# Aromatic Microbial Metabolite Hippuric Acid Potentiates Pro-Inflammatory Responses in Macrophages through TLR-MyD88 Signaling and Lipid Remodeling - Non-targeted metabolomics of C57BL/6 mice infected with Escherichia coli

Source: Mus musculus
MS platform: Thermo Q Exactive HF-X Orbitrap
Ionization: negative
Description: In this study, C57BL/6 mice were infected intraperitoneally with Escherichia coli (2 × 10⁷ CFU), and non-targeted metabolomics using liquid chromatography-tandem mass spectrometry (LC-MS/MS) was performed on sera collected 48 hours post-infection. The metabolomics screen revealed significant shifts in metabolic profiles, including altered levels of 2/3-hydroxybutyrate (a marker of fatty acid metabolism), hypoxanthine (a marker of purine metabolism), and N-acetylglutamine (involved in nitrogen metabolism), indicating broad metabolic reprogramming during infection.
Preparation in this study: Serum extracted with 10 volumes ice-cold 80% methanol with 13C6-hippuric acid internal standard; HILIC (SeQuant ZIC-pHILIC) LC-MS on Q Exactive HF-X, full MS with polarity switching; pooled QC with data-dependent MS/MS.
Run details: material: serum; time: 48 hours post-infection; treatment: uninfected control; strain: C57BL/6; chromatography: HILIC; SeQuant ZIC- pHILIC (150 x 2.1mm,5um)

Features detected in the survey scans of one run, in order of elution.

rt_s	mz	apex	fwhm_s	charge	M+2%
169	568.3627	3.0e5	25	-	-
169	246.9054	2.3e5	68	-	-
170	175.0725	3.4e6	4	-	-
170	241.0833	2.8e6	6	-	-
170	321.1474	2.8e6	6	1	-
170	454.0931	1.9e6	3	-	-
170	212.9997	1.7e6	7	-	-
170	126.0389	1.4e6	6	-	-
170	351.1581	1.3e6	6	-	-
170	237.1134	8.2e5	4	-	-
171	528.2794	1.9e6	8	1	-
171	175.0753	1.4e6	6	-	-
171	214.0846	1.3e6	6	2	-
171	241.1812	1.1e6	8	-	-
171	113.0356	1.1e6	4	-	-
171	212.0263	6.9e5	6	-	-
171	212.9041	3.1e5	7	-	-
172	404.1929	5.9e5	7	-	-
172	429.1769	3.7e5	9	-	-
172	208.0288	3.3e5	4	-	-
172	133.0506	3.2e5	6	-	-
172	199.9969	2.7e5	7	-	-
172	335.1350	2.6e5	7	-	-
172	165.0409	2.5e5	25	-	-
174	193.0620	7.3e5	6	-	-
175	86.0249	5.0e5	9	-	-
175	90.0188	3.8e5	6	-	-
175	114.0686	3.2e5	6	-	-
175	343.1224	2.7e5	7	-	-
175	536.2788	2.2e5	11	-	-
175	86.7729	2.1e5	7	-	-
175	136.0404	2.1e5	6	-	-
176	263.0596	6.6e5	8	-	-
176	195.0330	4.8e5	7	-	-
176	243.0776	4.5e5	7	-	-
176	155.0714	2.3e5	8	-	-
176	220.0652	2.1e5	11	-	-
177	381.1784	5.1e5	10	2	-
177	129.0305	3.5e5	12	-	-
177	82.9542	2.4e5	9	-	-
177	295.1304	2.3e5	8	-	-
178	231.0776	1.3e6	9	1	-
178	460.2601	1.0e6	16	-	-
178	174.0772	2.1e5	19	-	-
179	378.2418	3.5e6	17	1	-
179	157.1234	2.5e6	23	-	-
179	91.0220	2.2e6	3	-	-
179	205.0700	1.8e6	9	1	-
179	124.0529	5.1e5	7	-	-
179	195.0333	2.9e5	4	-	-
180	186.0561	1.3e6	9	1	-
180	142.0662	2.3e5	8	-	-
181	73.0295	1.4e6	31	-	-
181	376.2262	5.3e5	24	1	-
181	130.9311	2.2e5	33	-	-
182	88.0121	2.0e6	7	-	-
182	95.9801	6.7e5	65	-	-
184	157.1234	2.6e6	12	-	-
184	91.0221	2.5e6	13	-	-
184	215.1039	1.1e6	11	1	-
184	380.2575	7.6e5	24	1	-
184	103.9989	3.0e5	27	-	-
184	183.0679	2.5e5	30	-	-
185	417.1195	1.0e6	12	1	-
185	146.0612	4.1e5	9	-	-
186	190.0511	2.2e6	10	1	-
186	88.0121	1.3e6	15	-	-
188	130.0509	2.3e6	8	1	-
188	78.9590	8.0e5	10	-	-
189	143.1077	2.6e6	8	-	-
189	218.1035	2.5e6	3	-	-
189	107.0502	1.0e6	19	-	-
189	154.0370	2.9e5	35	-	-
189	106.0423	2.2e5	16	-	-
189	98.9668	2.1e5	33	-	-
190	166.0179	9.1e5	3	-	-
190	152.9958	4.1e5	11	-	-
190	168.9994	2.1e5	9	-	-
193	129.0193	1.6e6	26	1	-
194	87.0451	1.8e6	11	-	-
194	153.0193	3.3e5	13	-	-
194	116.9285	3.1e5	40	-	-
195	290.0631	3.0e5	26	-	-
195	137.9866	2.4e5	36	-	-
196	188.0354	2.1e5	18	-	-
197	138.0196	2.9e6	7	-	-
197	157.1233	2.3e6	116	-	-
197	222.0773	1.4e6	13	-	-
197	147.0663	3.3e5	13	-	-
197	446.1786	2.6e5	10	-	-
198	101.0607	1.9e6	89	-	-
198	84.0091	1.6e6	27	-	-
198	227.0675	1.1e6	12	1	-
198	170.9969	5.6e5	28	-	-
198	394.0927	4.7e5	9	-	-
198	88.0404	4.4e5	19	-	-
198	146.0822	4.3e5	8	-	-
198	75.0139	2.7e5	16	-	-
198	79.9574	2.6e5	13	-	-
198	243.1351	2.6e5	26	-	-
